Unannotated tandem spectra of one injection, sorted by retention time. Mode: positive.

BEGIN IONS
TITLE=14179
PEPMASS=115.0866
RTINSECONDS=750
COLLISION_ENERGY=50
65.0565 3
70.0650 100
97.0760 3
109.1055 3
115.0865 13
END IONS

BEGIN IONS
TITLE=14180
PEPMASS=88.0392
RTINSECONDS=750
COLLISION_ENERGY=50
42.0338 100
65.2120 9
88.0392 16
END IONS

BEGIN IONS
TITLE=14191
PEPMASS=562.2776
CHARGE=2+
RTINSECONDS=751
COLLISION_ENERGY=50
136.5620 14
155.0807 16
228.3984 31
228.4291 100
277.4365 12
913.2763 12
END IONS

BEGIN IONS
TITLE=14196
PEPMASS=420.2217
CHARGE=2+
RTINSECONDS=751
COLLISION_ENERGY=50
88.8529 20
100.1743 19
197.1047 20
215.7385 22
228.4023 100
228.4346 81
298.8652 20
523.6309 21
757.7849 20
END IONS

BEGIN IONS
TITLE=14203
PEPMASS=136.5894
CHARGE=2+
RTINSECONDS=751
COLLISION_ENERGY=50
60.0555 12
70.0651 100
71.0685 3
116.0706 6
130.0972 4
158.0928 2
175.1190 14
228.4327 2
END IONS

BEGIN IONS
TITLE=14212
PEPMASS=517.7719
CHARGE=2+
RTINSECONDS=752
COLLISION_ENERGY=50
127.0865 25
129.1028 19
155.8648 18
163.1941 17
187.1672 17
228.4077 100
228.4387 39
244.1658 25
308.1359 23
538.2694 27
566.2696 22
706.3602 29
791.3839 20
END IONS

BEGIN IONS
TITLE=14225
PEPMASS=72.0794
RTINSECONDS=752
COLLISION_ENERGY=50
55.0542 100
57.0573 15
72.0807 90
END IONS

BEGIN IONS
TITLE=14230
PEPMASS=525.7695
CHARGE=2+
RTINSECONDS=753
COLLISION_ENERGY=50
113.9956 12
127.0868 23
158.5548 15
168.4836 14
175.9953 11
228.4229 100
315.7632 13
END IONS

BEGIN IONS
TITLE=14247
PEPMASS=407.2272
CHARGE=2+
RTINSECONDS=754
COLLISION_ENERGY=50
86.0963 33
110.0718 29
132.6638 17
142.6500 20
158.2183 16
173.1275 35
228.4040 100
228.4353 55
262.1378 19
END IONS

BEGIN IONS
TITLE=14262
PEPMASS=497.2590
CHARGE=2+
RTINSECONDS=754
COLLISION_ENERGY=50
147.2607 25
228.4270 100
989.1465 32
END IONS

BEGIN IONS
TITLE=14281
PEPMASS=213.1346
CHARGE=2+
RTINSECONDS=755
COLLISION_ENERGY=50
56.0497 6
60.0555 10
70.0651 26
83.0604 21
86.0965 30
93.0447 14
110.0713 100
111.0746 8
116.0710 6
130.0976 5
158.0925 5
175.1190 17
228.4248 13
288.2031 8
END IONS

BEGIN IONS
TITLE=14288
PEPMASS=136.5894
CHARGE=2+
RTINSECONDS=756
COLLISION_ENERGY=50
60.0557 8
70.0651 100
73.8657 4
91.0547 13
116.0711 7
175.1189 13
202.2862 4
228.4059 29
228.4381 11
END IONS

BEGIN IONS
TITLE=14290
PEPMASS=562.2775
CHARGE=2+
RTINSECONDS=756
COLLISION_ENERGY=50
127.0868 19
141.1024 14
155.0820 20
173.3244 11
228.4173 100
277.9790 11
811.4199 21
884.8706 13
END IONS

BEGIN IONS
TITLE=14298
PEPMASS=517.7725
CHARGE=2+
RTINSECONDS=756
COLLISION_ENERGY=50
120.4037 26
122.7512 28
127.0872 35
164.7712 28
182.1905 24
228.4013 100
228.4336 93
259.7278 29
500.9273 26
568.3952 26
608.2430 25
704.0617 27
704.2440 27
894.9244 34
END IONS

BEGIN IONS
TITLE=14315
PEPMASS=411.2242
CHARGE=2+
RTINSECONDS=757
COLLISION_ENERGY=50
101.0711 28
119.0502 13
121.0644 10
129.1025 27
130.0865 61
135.0683 10
136.0756 100
147.1129 38
155.1292 11
174.0919 17
192.1026 25
228.4176 91
237.1233 67
310.1767 10
END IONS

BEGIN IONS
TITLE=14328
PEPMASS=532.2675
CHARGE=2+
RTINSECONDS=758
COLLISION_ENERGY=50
127.0868 57
143.0823 49
228.4077 100
361.7052 48
554.3103 54
618.2509 34
650.6549 36
687.2300 33
722.4011 53
792.3448 35
END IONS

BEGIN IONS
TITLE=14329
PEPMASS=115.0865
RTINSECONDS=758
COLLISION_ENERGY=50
67.9392 3
70.0650 100
89.1011 3
97.0763 5
97.0941 3
115.0871 12
END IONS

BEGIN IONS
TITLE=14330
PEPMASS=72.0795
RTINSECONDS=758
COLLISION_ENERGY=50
55.0542 100
57.0572 15
72.0807 88
END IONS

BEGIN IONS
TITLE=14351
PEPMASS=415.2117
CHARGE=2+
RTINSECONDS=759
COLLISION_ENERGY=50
126.0552 15
127.0866 19
129.1021 19
189.0875 27
201.5429 14
228.4172 100
330.8274 15
END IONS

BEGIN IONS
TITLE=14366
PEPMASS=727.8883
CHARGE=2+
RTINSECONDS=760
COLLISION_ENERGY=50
150.5440 16
171.0761 29
228.3997 52
228.4312 100
496.2397 14
615.3301 14
692.3745 23
727.8889 72
738.6989 14
1242.9877 15
END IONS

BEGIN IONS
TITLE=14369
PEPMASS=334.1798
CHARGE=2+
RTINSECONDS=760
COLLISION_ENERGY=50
84.0803 23
86.0598 33
95.4039 19
111.5068 16
127.0867 99
129.1026 27
164.0205 17
170.2812 17
228.4075 100
326.1870 18
341.9024 17
623.1321 17
END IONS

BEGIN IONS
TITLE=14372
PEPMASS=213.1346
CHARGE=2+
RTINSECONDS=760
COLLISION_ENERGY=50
56.0494 4
60.0556 8
69.0698 4
70.0651 19
83.0604 20
86.0964 24
93.0448 12
110.0713 100
116.0707 7
130.0973 3
156.1134 3
158.0925 4
175.1190 19
288.2031 11
END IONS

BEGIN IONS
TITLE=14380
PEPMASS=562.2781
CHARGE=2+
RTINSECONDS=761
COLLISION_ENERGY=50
127.0866 25
177.0884 27
228.4058 100
228.4362 29
494.9152 20
544.2537 22
560.7418 24
630.3453 20
END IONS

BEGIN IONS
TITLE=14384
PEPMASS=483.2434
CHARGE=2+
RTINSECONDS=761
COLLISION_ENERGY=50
127.0866 42
196.0490 27
216.2787 26
228.4046 100
228.4353 59
504.9786 42
653.3312 40
END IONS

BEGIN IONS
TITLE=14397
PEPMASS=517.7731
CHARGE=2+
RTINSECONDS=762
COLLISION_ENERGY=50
118.4182 7
120.2364 7
129.1023 11
228.3955 20
228.4268 100
273.3972 9
279.4822 9
331.7574 9
566.2554 8
END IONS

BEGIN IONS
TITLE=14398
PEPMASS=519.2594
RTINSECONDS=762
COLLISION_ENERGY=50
70.0650 100
84.0804 12
86.0601 24
187.1087 15
END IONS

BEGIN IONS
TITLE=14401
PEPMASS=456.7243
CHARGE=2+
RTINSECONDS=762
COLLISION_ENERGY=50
118.5896 13
127.0871 15
129.1022 26
187.1086 14
213.1908 15
228.4073 100
228.4390 27
360.6137 12
461.2018 14
703.7649 14
END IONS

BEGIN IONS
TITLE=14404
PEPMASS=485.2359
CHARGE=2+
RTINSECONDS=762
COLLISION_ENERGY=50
110.0715 24
124.3386 23
153.6082 24
228.4054 100
228.4579 23
260.3394 32
820.8560 27
END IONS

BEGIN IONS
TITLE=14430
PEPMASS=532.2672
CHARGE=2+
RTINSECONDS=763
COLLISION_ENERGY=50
127.0869 100
146.9586 58
198.5614 66
219.1805 67
228.4264 95
405.4170 66
722.3768 98
END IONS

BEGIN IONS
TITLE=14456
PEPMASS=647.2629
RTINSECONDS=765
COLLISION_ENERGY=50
70.0652 100
84.0444 42
138.9296 30
237.0561 29
END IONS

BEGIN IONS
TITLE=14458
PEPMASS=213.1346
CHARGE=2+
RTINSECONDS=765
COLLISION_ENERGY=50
56.0494 4
60.0556 9
69.0698 3
70.0651 19
72.0807 3
83.0603 18
86.0964 27
93.0447 13
110.0712 100
116.0706 7
156.1132 4
158.0918 4
175.1190 21
288.2030 14
END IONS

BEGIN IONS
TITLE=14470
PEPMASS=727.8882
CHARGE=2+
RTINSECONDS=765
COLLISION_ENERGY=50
171.0766 22
228.4178 100
350.7231 16
439.1292 14
662.8133 15
727.8931 38
END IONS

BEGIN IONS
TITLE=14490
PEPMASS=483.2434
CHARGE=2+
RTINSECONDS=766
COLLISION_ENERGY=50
127.0865 37
155.0825 24
228.4027 100
228.4536 44
228.5033 24
229.2582 27
653.3338 40
END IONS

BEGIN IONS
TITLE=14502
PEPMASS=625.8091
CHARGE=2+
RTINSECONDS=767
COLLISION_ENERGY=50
166.3239 28
196.7155 38
228.4229 100
234.4404 31
261.2290 35
508.7212 39
END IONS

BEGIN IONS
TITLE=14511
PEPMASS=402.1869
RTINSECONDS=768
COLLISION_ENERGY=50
70.0651 100
84.0809 37
107.8707 8
270.1826 13
END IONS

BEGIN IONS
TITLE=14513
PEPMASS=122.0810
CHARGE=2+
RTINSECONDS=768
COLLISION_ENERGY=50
56.0494 100
57.0334 52
58.0372 2
69.0337 5
70.0651 21
74.0602 6
84.0805 13
87.0441 4
95.0493 3
104.0706 93
105.0744 5
122.0811 80
130.0863 3
228.4279 6
END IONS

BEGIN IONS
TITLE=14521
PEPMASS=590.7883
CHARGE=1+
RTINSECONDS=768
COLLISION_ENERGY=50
70.0653 100
198.9030 12
328.2310 12
341.0643 12
535.5394 11
577.4451 13
END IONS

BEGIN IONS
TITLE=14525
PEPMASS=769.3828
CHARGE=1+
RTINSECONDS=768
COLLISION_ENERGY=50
84.0807 100
127.0867 96
155.0828 58
198.0772 50
244.1659 52
526.2944 56
597.3367 68
769.3854 83
END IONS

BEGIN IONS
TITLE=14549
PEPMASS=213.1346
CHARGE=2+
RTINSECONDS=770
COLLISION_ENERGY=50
58.0653 4
60.0557 9
70.0650 21
72.0808 5
83.0602 20
86.0963 30
93.0448 17
110.0712 100
116.0710 7
158.0928 6
175.1199 16
228.4005 8
228.4330 10
288.2043 8
END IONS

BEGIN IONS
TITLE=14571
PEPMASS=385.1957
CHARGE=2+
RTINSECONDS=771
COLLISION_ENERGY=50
88.3336 8
127.0872 10
135.8390 10
144.4133 8
149.1372 8
219.6508 8
228.4177 100
244.1626 10
476.7457 9
591.3736 9
END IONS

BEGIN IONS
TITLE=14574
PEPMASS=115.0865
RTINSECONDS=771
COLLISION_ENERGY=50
49.0660 3
63.9615 3
70.0650 100
72.1068 4
115.0868 10
END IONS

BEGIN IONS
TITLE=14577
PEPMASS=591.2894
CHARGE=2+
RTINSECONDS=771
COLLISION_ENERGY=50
228.4136 100
228.4668 18
760.9157 15
END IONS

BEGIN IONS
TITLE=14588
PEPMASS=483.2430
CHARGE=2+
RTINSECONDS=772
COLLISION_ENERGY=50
108.3457 12
108.3549 13
110.0715 15
228.4176 100
312.9632 12
END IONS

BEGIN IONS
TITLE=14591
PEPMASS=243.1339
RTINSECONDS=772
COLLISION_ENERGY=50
70.0651 100
84.0448 14
84.0808 66
86.0961 13
94.9998 6
98.0601 18
98.0963 59
130.0868 11
170.0466 7
END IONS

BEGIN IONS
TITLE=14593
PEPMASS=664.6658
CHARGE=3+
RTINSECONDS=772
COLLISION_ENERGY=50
171.0762 13
228.4175 100
302.7800 13
490.2531 11
649.6696 19
650.0012 27
650.3336 26
664.6719 21
741.7648 12
838.4329 15
884.6437 13
1040.4255 13
END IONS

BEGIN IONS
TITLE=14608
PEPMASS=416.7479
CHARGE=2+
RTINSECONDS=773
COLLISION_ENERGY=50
90.5105 9
103.1817 14
121.8228 10
129.1022 16
160.9370 10
173.1291 31
226.3232 11
228.4084 100
228.4392 21
535.0363 10
END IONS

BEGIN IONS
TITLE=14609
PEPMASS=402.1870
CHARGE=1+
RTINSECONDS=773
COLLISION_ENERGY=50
70.0650 100
84.0809 25
102.7239 14
228.4028 36
228.4342 40
253.7976 14
END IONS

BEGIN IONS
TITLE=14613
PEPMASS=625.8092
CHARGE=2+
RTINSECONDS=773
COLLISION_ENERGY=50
178.3122 33
191.7902 33
228.3835 76
228.4365 74
228.4491 100
399.3020 31
END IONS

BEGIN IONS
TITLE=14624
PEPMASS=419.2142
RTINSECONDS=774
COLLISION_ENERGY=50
67.1846 9
70.0650 100
86.0599 12
115.6892 10
123.6427 9
127.0870 26
160.6693 11
228.3985 20
228.4290 36
272.6664 10
END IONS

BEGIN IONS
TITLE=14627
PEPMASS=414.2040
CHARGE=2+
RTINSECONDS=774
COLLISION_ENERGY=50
99.9377 14
106.0467 14
127.0855 24
129.1022 29
143.0827 14
228.3985 56
228.4311 100
244.1651 48
301.1876 19
621.3256 14
641.2968 16
END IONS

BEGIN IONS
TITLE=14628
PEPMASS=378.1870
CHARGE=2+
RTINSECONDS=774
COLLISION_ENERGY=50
84.0811 15
110.3705 11
217.1189 35
228.4076 100
228.4389 25
375.7747 11
602.6115 10
657.7877 10
END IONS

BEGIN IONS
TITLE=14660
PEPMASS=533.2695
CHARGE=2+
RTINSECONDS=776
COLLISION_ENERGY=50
116.3608 14
129.1023 16
187.1065 16
227.0403 13
228.4115 100
233.7093 12
243.2620 13
493.0822 12
498.6826 15
979.1213 12
END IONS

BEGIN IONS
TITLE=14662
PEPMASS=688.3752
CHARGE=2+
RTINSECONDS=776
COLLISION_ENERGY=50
143.0819 17
155.3249 12
157.9247 12
171.0770 31
171.9048 14
228.4116 100
603.3244 21
688.3712 28
791.8706 14
1252.1010 15
END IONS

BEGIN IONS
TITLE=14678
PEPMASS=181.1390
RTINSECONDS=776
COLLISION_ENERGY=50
61.0589 31
70.0651 4
74.0785 100
75.0624 2
76.0942 3
121.0873 14
135.1144 8
153.1390 2
164.1129 3
181.1391 10
END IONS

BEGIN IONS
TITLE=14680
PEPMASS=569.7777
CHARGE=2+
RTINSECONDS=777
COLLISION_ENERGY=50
127.0865 13
155.0656 11
198.1015 11
228.4078 100
228.4392 22
338.5275 10
369.0963 10
404.0881 10
525.2643 10
END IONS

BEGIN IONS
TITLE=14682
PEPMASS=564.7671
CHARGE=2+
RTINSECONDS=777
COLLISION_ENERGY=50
159.2995 24
164.1313 22
175.8606 24
187.1078 28
205.9330 25
228.4055 100
228.4528 42
822.9255 24
END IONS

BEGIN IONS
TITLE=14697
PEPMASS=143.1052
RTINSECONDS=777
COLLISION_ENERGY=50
41.6402 43
45.6388 38
52.3068 38
66.4895 34
70.0652 100
78.5655 47
86.0964 50
92.5632 63
94.6015 40
103.5342 55
123.7733 36
END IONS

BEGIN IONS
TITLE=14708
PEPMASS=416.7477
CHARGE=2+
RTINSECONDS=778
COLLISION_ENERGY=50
126.4254 41
173.1284 71
199.1256 36
228.3984 76
228.4274 100
249.8597 41
632.3607 43
738.0704 38
END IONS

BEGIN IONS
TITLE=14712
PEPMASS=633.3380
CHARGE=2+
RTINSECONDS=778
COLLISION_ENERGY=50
228.4237 100
283.0383 18
317.0198 19
901.2755 20
END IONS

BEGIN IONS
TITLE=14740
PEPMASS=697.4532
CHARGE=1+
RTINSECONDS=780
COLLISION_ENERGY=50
84.2534 10
85.5051 10
109.7360 11
112.7004 10
115.9165 12
175.1191 83
193.6487 11
228.4176 100
END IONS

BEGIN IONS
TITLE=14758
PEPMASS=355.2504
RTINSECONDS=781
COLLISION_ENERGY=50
69.0076 66
70.0651 100
257.0054 67
281.7391 62
END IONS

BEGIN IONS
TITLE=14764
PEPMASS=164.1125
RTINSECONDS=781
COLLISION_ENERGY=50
48.9002 18
74.0785 92
117.1033 67
164.1118 100
END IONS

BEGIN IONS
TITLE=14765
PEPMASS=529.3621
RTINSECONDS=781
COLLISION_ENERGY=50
57.9048 89
63.0516 89
63.9700 94
164.8553 100
END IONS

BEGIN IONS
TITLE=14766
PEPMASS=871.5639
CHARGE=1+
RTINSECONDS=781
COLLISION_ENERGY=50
134.1777 56
175.1190 100
542.7090 51
580.9753 57
606.2188 50
735.4801 67
END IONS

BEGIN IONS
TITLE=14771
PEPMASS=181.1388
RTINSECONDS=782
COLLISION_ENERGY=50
61.0589 33
74.0785 100
76.0942 4
117.1032 3
121.0872 17
135.1142 9
164.1125 5
181.1391 12
END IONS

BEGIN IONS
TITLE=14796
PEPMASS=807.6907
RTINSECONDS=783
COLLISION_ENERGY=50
91.9739 24
132.9240 23
228.4038 100
228.4350 70
285.1123 25
END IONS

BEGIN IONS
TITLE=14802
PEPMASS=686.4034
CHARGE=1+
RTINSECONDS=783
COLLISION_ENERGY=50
76.6014 18
81.5405 16
104.0758 17
175.1201 21
187.9647 16
228.3280 17
228.3797 50
228.4281 100
228.4809 16
228.5718 16
END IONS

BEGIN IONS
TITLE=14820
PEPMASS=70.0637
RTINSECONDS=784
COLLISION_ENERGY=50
43.0542 1
68.0495 1
70.0651 100
END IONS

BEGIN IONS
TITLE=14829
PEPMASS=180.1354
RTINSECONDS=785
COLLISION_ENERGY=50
61.0591 55
73.0751 100
74.0785 88
120.0845 24
156.2020 14
180.1368 26
END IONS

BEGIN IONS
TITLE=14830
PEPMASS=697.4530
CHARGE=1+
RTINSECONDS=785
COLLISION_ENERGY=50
127.0864 57
172.9664 64
175.1185 100
383.8747 56
554.5078 60
END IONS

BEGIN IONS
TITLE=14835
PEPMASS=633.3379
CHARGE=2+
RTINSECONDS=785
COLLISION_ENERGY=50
155.0808 22
228.4087 100
446.6019 20
END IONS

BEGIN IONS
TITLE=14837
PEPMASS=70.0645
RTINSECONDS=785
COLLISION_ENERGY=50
41.0385 1
43.0541 1
68.0494 1
70.0650 100
END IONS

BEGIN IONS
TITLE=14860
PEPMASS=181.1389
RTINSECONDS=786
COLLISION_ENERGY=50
61.0589 28
70.0651 2
74.0785 100
76.0941 4
121.0874 14
135.1139 6
164.1122 4
181.1393 9
END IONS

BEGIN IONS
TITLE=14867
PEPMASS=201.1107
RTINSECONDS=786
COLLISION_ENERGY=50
70.0651 100
84.0445 7
125.0744 6
175.1191 8
END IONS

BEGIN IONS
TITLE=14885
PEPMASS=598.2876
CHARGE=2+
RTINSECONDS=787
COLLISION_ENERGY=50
171.0763 24
228.4070 100
345.6736 21
END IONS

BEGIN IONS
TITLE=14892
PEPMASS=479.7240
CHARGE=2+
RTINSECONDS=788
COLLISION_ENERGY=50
109.6328 35
120.6804 35
128.0771 29
140.2813 35
223.7273 30
228.3831 42
228.3925 53
228.4309 100
228.4485 68
289.3846 33
END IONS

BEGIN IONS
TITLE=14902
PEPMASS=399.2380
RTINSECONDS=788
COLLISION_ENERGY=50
70.0652 100
95.1094 36
145.8446 30
224.9489 37
225.1269 81
350.7350 35
END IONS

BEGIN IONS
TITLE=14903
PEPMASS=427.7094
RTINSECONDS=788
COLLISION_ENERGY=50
70.0652 42
71.3870 7
84.0443 14
101.6774 7
123.4744 7
228.4175 100
END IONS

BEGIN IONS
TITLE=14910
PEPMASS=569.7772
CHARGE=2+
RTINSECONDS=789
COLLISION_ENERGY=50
127.0868 38
129.9025 29
155.0811 30
155.5108 30
228.3297 32
228.3846 91
228.4371 100
228.4978 29
372.2279 46
449.2548 29
645.1517 30
913.4523 39
END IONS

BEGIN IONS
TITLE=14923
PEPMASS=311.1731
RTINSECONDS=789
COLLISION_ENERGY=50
56.0494 4
84.0807 100
85.0840 44
129.1024 4
130.1064 2
294.1529 3
END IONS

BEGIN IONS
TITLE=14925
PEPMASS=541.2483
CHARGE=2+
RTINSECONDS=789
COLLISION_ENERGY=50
123.1922 11
228.3990 57
228.4316 100
414.8276 9
584.7529 9
757.7648 12
781.0201 11
END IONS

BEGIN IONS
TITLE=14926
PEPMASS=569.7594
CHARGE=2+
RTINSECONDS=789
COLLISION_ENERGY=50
124.2576 15
127.0871 24
129.1021 23
150.4759 14
171.0768 27
220.3038 16
228.4239 100
252.6604 16
372.2239 17
END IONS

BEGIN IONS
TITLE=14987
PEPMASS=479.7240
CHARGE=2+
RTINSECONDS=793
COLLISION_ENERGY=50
136.5041 15
139.8011 19
144.4548 15
228.4277 100
243.9122 16
303.0656 16
463.8196 18
555.7222 22
END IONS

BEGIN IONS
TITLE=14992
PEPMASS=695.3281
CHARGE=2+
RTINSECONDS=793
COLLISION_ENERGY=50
228.4175 100
320.1158 9
409.2770 11
511.1071 10
695.3302 21
END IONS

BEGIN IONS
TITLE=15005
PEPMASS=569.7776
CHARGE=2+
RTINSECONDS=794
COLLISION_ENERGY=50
131.9596 10
140.6093 10
155.0835 9
171.0771 11
200.0698 9
228.4175 100
372.2209 9
1008.8237 9
END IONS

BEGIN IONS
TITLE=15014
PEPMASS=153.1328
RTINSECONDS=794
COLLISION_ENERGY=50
59.0597 3
89.0975 100
136.1064 12
END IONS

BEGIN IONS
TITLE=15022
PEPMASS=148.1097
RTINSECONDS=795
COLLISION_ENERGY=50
56.0493 2
84.0807 31
85.0839 100
131.0898 19
END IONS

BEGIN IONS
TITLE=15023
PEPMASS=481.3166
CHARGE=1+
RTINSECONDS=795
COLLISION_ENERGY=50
51.7265 9
65.3987 9
69.0402 9
70.0641 9
74.2638 9
119.2235 9
169.3856 8
228.4228 100
267.1733 10
END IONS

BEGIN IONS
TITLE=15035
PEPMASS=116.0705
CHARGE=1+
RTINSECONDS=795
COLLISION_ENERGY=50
70.0651 100
116.0705 17
END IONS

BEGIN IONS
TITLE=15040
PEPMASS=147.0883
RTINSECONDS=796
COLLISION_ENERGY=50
84.0807 100
130.0862 16
END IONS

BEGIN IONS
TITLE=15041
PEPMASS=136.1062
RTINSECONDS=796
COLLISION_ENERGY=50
59.0595 3
89.0975 100
136.1064 22
END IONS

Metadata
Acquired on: Thermo Orbitrap Exploris 240
This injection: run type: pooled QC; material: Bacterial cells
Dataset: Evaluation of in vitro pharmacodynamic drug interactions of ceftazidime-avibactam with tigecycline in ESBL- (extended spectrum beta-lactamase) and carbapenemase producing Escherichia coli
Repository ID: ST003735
